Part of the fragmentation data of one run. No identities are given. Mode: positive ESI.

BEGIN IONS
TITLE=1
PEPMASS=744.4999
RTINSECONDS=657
744.5045 999
742.8537 278
742.5092 302
741.8709 45
741.4991 42
741.4366 45
729.1790 41
726.8376 44
726.5165 170
726.1689 298
725.8325 528
725.5020 414
315.2108 53
258.1707 47
203.1276 62
117.0899 46
87.0438 94
81.0304 55
END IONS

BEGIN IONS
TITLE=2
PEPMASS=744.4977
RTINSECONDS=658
744.5044 999
742.8475 215
742.5076 256
741.5001 48
726.8298 59
726.4961 218
726.1672 300
725.8362 743
725.4981 622
371.2415 73
288.1874 54
287.1807 56
273.1883 48
258.1508 50
200.1224 75
117.0921 55
87.0439 203
81.0305 52
END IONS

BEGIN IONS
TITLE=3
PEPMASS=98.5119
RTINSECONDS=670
97.0094 114
96.0092 566
90.9511 20
87.0041 999
86.0097 59
80.9724 26
78.9967 25
END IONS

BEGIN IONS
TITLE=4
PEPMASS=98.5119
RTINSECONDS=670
97.0081 145
96.0559 13
96.0088 999
95.0099 54
94.8797 16
90.9464 50
89.9367 12
88.0051 44
87.0046 751
86.0073 124
83.0015 16
80.9724 38
78.0003 94
END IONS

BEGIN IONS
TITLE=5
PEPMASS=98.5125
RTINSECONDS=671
97.0096 61
96.0719 12
96.0091 736
95.0117 12
90.9473 85
87.9987 11
87.0048 999
86.0064 65
81.0716 18
80.9750 10
78.9988 18
77.9968 16
74.9523 23
END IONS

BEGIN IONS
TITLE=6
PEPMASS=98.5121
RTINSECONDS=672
97.0102 189
96.0099 570
95.1251 26
95.0068 47
90.9478 50
88.9441 35
88.0064 72
87.0041 999
86.0052 95
80.9738 47
78.0000 30
END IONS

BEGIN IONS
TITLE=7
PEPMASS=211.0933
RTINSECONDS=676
208.0546 72
205.9296 110
201.0090 56
196.9394 72
193.9272 207
189.9626 72
188.9250 356
187.9592 77
170.9111 200
168.9202 63
162.8944 70
162.0916 65
149.1013 65
149.0601 999
141.0908 52
125.9776 54
123.0471 52
105.0321 137
END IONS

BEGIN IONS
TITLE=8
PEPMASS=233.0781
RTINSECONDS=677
233.0806 999
218.0688 65
212.9353 72
211.9387 561
211.8968 91
209.9445 100
209.0599 225
208.9360 67
196.9879 60
193.9283 110
188.9254 210
180.9129 76
178.9204 62
175.9200 62
170.9138 203
163.0725 84
105.0331 122
85.9562 60
END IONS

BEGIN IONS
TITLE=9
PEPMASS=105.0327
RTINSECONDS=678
105.0341 999
97.0095 54
95.0492 101
91.9562 59
84.9588 73
77.0393 110
77.0248 66
END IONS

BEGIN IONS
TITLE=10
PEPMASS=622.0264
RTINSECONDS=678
622.0297 999
599.1856 100
581.7477 69
565.6691 65
565.3114 112
561.8367 76
548.8630 67
546.7332 67
518.4850 57
506.7856 72
488.0838 65
458.2084 81
435.9848 60
404.8116 60
267.9565 84
250.9791 60
247.9338 86
230.9313 67
END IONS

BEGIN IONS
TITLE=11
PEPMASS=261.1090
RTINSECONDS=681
261.1069 999
252.9200 53
243.0520 109
242.9101 69
226.8682 69
215.0294 103
193.9364 89
178.9535 112
172.9341 60
158.9799 56
81.0461 76
END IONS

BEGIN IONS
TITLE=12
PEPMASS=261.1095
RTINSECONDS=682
261.1078 999
257.8679 46
244.9003 54
241.8770 62
238.9134 64
238.8845 44
229.9131 46
216.0255 46
213.1844 60
209.1325 50
194.9212 40
190.9328 42
178.9792 60
169.0315 38
136.9272 193
133.9667 64
100.0460 62
86.0951 52
END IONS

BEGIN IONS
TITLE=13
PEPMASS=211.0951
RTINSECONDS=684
204.9706 25
203.0302 28
198.0687 30
194.9364 25
193.9256 68
193.1189 25
188.9183 36
170.9128 81
153.9588 23
151.0655 20
150.0623 81
149.1089 24
149.0596 999
129.9654 26
105.0679 20
105.0314 247
95.0841 26
79.0566 20
END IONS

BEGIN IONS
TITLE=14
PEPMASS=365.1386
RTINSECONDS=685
365.1372 999
362.9860 31
359.3546 30
355.8347 33
330.3620 34
319.8557 48
318.8778 34
307.9010 48
296.8781 38
295.8476 34
294.8777 42
294.8557 31
284.8713 33
272.8795 42
242.8582 36
237.9108 33
195.0900 30
190.9601 45
END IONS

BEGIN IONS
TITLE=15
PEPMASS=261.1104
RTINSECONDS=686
261.1071 999
257.8820 60
256.9405 67
246.8998 86
241.0370 73
235.0289 108
214.9317 54
213.9779 54
153.0142 51
END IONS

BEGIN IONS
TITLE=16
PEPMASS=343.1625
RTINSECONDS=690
341.1106 31
323.8964 15
319.8570 22
309.8587 23
308.3755 20
300.8885 25
294.3591 19
292.8717 19
287.8725 21
284.0259 19
278.9276 19
222.9904 23
167.0550 27
164.0795 110
163.0753 999
149.0582 23
105.0342 274
98.9814 25
END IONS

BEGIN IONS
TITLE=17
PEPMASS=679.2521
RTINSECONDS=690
653.8795 64
634.7618 66
590.0123 87
544.7278 50
522.8145 64
511.8822 84
481.7490 55
366.1381 306
366.1046 48
365.1373 999
365.0544 68
355.2738 48
338.1112 105
337.1035 383
319.1362 80
223.0592 55
150.0630 84
127.0378 64
END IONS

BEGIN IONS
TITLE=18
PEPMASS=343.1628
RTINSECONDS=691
336.8481 20
329.3975 19
324.8427 16
323.3537 17
322.9290 17
319.8510 14
318.8927 28
315.3604 13
308.8553 15
301.8592 16
300.8871 19
297.9132 17
252.9170 15
244.9497 17
164.0765 170
164.0515 17
163.0751 999
105.0317 188
END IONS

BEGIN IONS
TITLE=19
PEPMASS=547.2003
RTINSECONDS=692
526.9860 137
509.4928 100
496.9224 84
467.1847 94
455.8539 90
451.0464 87
433.9434 87
403.2616 104
402.7779 90
338.1052 652
337.1068 999
309.1577 127
259.9315 94
233.0783 338
215.0359 100
133.9681 140
115.9550 137
95.0101 107
END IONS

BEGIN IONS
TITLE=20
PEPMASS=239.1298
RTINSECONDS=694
233.9283 107
216.1053 69
211.9488 147
188.9279 152
185.9026 62
181.1127 57
171.9172 59
170.9859 55
165.9920 100
164.0747 59
163.0740 999
163.0413 64
162.8856 57
160.9371 171
123.0412 57
117.0893 314
105.0333 483
84.0801 76
END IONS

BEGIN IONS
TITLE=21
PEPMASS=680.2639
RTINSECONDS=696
640.4272 45
624.3365 61
618.7861 45
495.7539 48
490.9244 78
476.5228 67
389.1807 50
368.1340 43
367.1435 58
366.1375 298
365.1357 999
362.8823 47
339.1078 43
338.1073 110
337.1053 677
301.0032 73
233.0669 54
105.0321 48
END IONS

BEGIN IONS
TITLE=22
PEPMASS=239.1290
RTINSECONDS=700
239.1295 100
215.9357 44
214.9281 102
212.9861 65
209.1081 52
203.9260 74
200.9443 57
195.0501 52
188.9183 98
177.1261 61
171.9232 118
164.0808 225
163.0747 999
150.9832 52
106.0405 74
105.0338 432
102.9681 52
95.0894 59
END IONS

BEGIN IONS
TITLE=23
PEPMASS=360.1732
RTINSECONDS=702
357.8334 38
338.3620 34
333.8554 39
330.8687 44
325.0674 41
313.8901 41
311.8552 35
300.8817 50
296.8597 48
295.8770 37
288.0218 34
238.9932 34
212.9810 47
212.9418 37
164.0784 115
163.0751 999
155.9715 39
105.0337 203
END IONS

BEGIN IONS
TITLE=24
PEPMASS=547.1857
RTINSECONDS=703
512.8701 51
501.8456 53
488.7192 49
470.7311 56
469.0667 71
415.7846 70
404.8185 55
352.0646 73
338.1055 213
337.1688 51
337.1055 999
283.0276 58
261.1087 77
234.0824 68
233.0784 120
149.0624 117
133.9691 85
131.9742 62
END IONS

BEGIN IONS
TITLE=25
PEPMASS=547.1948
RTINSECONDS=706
535.0945 29
504.4108 40
496.4663 32
485.7773 33
452.0487 39
451.0671 37
430.9515 29
347.0295 31
338.1091 173
337.4183 33
337.1027 999
268.8916 36
261.1121 34
233.0765 167
220.9929 29
204.9995 29
105.0323 48
90.9485 30
END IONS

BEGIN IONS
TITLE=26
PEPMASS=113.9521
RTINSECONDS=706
108.9576 341
100.9436 576
90.9482 999
END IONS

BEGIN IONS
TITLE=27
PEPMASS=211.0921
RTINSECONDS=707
209.0031 25
197.0835 22
197.0133 45
188.9268 22
175.1193 37
175.0080 13
168.0149 17
150.0643 105
149.0594 999
135.0841 19
133.0998 14
113.0562 23
109.0681 22
107.0860 13
107.0418 22
105.0333 455
95.0452 21
77.0418 22
END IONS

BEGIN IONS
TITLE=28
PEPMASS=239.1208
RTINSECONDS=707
233.9482 92
233.9056 52
233.0039 60
215.9992 68
215.0317 141
211.9469 78
208.0556 102
203.9093 50
191.9292 89
180.9104 55
164.0789 58
163.1150 81
163.0750 999
162.8923 81
150.9875 73
123.0306 68
105.0341 513
95.0472 63
END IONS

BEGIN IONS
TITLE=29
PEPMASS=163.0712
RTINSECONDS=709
163.0745 999
143.9593 47
138.9702 45
128.0525 63
126.0090 76
116.0231 111
106.0366 42
105.0323 717
END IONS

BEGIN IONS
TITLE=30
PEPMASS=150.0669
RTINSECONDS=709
144.9691 72
132.0989 92
131.0531 52
128.0867 67
128.0236 65
126.9708 62
123.0093 42
108.9633 57
106.0365 52
105.0323 999
97.9692 77
96.0903 50
85.9437 89
END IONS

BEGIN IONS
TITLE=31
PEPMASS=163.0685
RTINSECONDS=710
139.9789 76
139.0050 100
105.0329 999
101.0135 37
100.9917 46
END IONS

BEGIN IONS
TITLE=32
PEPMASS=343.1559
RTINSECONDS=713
320.9335 13
309.3102 13
300.9854 14
300.8807 13
296.0976 18
283.0392 12
276.9149 13
276.8669 12
266.9018 15
256.9424 12
204.9061 24
164.0791 102
163.0750 999
163.0304 12
162.8386 15
149.0586 24
140.0293 13
105.0340 188
END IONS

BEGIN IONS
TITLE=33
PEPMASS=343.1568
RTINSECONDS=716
337.1086 18
333.0151 23
322.1155 31
320.9998 32
300.8790 15
295.0565 17
292.8132 13
275.8582 13
252.8006 16
215.1479 33
204.9838 32
196.9626 21
164.0762 117
164.0392 19
163.0746 999
162.9633 38
149.0605 23
105.0332 155
END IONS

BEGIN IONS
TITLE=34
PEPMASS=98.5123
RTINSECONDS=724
97.0120 87
96.0098 667
95.0113 79
88.0035 103
87.0047 999
86.9895 130
80.9734 150
END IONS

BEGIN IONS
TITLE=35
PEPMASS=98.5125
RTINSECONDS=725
97.0099 144
96.0095 849
87.0036 999
78.0018 93
END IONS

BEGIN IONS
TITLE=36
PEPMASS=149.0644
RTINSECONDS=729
121.0320 33
107.9491 41
105.0326 999
101.8598 78
95.0468 92
77.9199 49
77.0383 45
END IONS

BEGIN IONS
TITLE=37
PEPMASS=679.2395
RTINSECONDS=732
588.3361 33
572.5226 33
524.6137 39
466.9890 39
405.0243 74
367.1359 50
366.1842 30
366.1367 110
366.0851 59
365.9608 36
365.1359 999
365.0932 93
338.1098 122
337.1018 661
268.9248 29
260.0919 35
220.0513 39
83.0219 33
END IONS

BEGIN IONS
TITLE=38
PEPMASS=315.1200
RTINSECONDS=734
151.0622 10
150.0630 133
149.0591 999
105.0336 139
END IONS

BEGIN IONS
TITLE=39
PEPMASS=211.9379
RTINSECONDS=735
211.9409 42
209.9289 32
200.9784 37
196.9374 21
188.9997 22
185.1281 19
184.9669 20
170.9141 25
162.9920 26
155.1013 23
150.0628 104
149.0598 999
149.0058 24
146.9618 17
106.0361 62
105.0337 236
95.0518 40
84.9613 38
END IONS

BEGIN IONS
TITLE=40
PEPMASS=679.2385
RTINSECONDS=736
676.2280 35
621.3751 43
577.1605 42
556.5018 53
547.2099 40
468.0427 51
404.8255 34
370.8315 34
366.1396 202
366.0811 39
365.1367 999
339.1079 51
339.0764 34
338.1036 62
337.1057 748
264.7282 46
246.0696 47
149.0628 32
END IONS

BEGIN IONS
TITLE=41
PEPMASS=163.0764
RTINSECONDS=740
163.0762 999
143.9615 53
139.9622 40
131.9730 41
121.9690 45
107.0199 51
105.0336 493
100.9919 43
86.1042 51
END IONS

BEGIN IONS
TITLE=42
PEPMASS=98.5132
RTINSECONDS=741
96.0082 904
90.9458 315
88.0026 410
87.0059 999
END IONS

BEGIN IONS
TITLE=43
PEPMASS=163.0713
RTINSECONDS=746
163.0740 999
139.9794 111
117.9793 57
116.9730 74
106.0353 72
105.0333 698
104.9472 67
83.0495 62
74.9319 52
END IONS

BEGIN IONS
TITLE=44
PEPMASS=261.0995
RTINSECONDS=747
256.9313 492
249.0449 397
230.0255 333
209.1541 492
208.9997 285
204.0600 555
195.9995 413
149.0091 301
144.0782 317
128.9604 285
105.0359 999
END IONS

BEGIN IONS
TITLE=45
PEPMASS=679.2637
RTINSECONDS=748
636.9688 47
630.8939 37
623.3307 37
612.1954 50
423.6969 40
409.7928 42
399.2548 49
366.1421 302
366.0863 51
365.1352 999
338.1053 137
338.0289 33
337.1036 655
337.0596 53
334.8670 33
296.1085 36
149.0587 71
105.0333 36
END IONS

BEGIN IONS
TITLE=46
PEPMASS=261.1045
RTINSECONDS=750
246.9831 642
241.9170 714
238.9312 785
238.0822 607
219.9198 821
188.9483 928
183.1028 785
179.0197 785
176.9471 893
149.0938 750
114.9558 999
108.9583 964
END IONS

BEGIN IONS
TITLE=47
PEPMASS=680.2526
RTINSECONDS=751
636.3328 30
622.2292 41
618.2542 34
572.2252 31
555.7803 34
544.7762 30
541.4092 37
479.6633 42
446.7174 41
367.1392 54
366.1342 343
365.1344 999
365.0439 40
364.0917 36
339.1150 32
338.1047 67
337.1048 571
337.0590 44
END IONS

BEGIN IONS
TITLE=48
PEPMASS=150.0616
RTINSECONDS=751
150.0624 372
148.0144 41
140.9408 62
132.0002 70
106.0369 115
105.0335 999
77.0397 106
END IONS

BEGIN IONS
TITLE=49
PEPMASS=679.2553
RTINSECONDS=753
578.8624 44
539.9707 56
433.0480 51
403.8319 40
367.1311 48
366.1414 228
366.0573 40
365.1344 999
339.1140 71
338.1078 83
337.1046 507
298.8898 52
286.8298 43
257.9671 38
163.0761 36
161.8613 46
149.0636 46
105.0315 78
END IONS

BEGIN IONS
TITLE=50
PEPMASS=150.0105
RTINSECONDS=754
150.0128 239
145.9829 53
132.9583 56
131.9864 84
106.0494 62
106.0352 93
105.0339 999
END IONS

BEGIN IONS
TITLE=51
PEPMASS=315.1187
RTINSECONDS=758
244.9881 11
150.0620 115
149.0598 999
105.0330 106
END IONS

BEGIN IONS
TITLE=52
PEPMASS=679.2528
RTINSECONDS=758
660.5762 60
582.7407 32
513.7676 26
452.0581 34
443.2616 27
409.9370 31
400.9467 32
367.1489 40
366.1386 129
365.1373 999
350.8933 28
341.1320 27
338.1051 76
337.1082 359
285.0606 25
181.0921 35
163.0752 28
149.0597 26
END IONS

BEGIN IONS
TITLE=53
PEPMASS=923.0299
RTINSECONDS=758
923.0168 999
790.9973 107
789.9867 533
678.9674 92
677.9776 416
657.9667 68
565.9604 147
563.9698 62
543.9557 67
453.9492 118
433.9388 120
321.9270 112
319.9349 99
299.9263 69
250.9078 75
248.9170 68
247.9308 240
229.9204 74
END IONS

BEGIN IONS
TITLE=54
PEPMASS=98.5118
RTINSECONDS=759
96.0088 900
90.9448 234
87.0035 999
79.9825 111
77.9979 123
END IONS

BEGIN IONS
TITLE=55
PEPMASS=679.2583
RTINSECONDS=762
652.5220 31
616.9144 33
598.2537 32
583.7512 30
542.3458 40
503.9329 31
407.0198 37
406.7562 39
391.0927 34
368.0982 41
367.1403 37
366.1388 216
365.1348 999
365.0780 30
365.0063 51
338.1064 92
337.1049 301
105.0329 52
END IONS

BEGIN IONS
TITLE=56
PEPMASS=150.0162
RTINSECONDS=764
150.0126 404
148.0200 60
146.0332 55
139.0489 73
132.0049 55
126.9679 63
106.0400 96
105.0324 999
95.0559 83
END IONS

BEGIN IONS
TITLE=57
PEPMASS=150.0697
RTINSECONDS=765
140.1797 70
122.0184 154
113.9604 73
108.9165 64
106.0364 148
105.0333 999
94.0604 64
83.0474 127
END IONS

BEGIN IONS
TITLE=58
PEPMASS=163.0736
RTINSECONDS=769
163.0742 999
150.9826 73
143.0355 84
136.9884 98
118.9435 90
105.0345 498
91.0536 48
90.9524 118
84.9600 64
END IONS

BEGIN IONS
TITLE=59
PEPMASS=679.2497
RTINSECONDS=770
617.2016 34
534.3471 33
524.7088 44
518.9694 31
502.7979 49
485.0855 36
411.8198 59
367.1395 134
366.1410 255
365.7214 44
365.1338 999
365.0783 57
339.1142 60
338.1059 122
337.1056 586
293.0613 33
212.9900 48
149.0594 33
END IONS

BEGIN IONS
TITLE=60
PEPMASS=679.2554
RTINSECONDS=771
644.3806 26
579.8397 34
572.8531 25
569.7884 30
523.7300 36
515.7234 31
497.3245 50
490.3237 25
457.8931 24
444.8119 23
423.7196 30
367.1361 29
366.1404 205
365.1344 999
338.1143 43
338.0549 50
337.1047 312
163.0742 22
END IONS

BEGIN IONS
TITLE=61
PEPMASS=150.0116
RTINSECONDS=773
150.0155 125
137.0534 70
113.9607 31
106.0303 90
105.0334 999
104.0103 47
88.0087 39
77.0387 35
END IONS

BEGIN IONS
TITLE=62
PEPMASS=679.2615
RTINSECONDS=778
668.9708 28
626.1305 32
618.4774 24
568.9938 23
535.1011 25
531.0712 27
449.7588 33
448.7805 26
388.8585 32
366.1399 275
365.1353 999
364.6715 23
339.1094 29
338.1086 115
337.1064 759
264.9912 26
160.9932 22
105.0317 35
END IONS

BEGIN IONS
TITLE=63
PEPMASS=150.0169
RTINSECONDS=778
140.9550 36
128.9519 60
106.0374 36
105.0705 48
105.0336 999
77.0412 50
END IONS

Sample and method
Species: Homo sapiens
Mass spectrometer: maXis
Study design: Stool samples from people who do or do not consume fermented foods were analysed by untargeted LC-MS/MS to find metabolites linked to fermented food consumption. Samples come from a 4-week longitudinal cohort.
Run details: material: feces
Study: Danone fermentation study
Tags: fecal, fermentation, fermented foods
Repository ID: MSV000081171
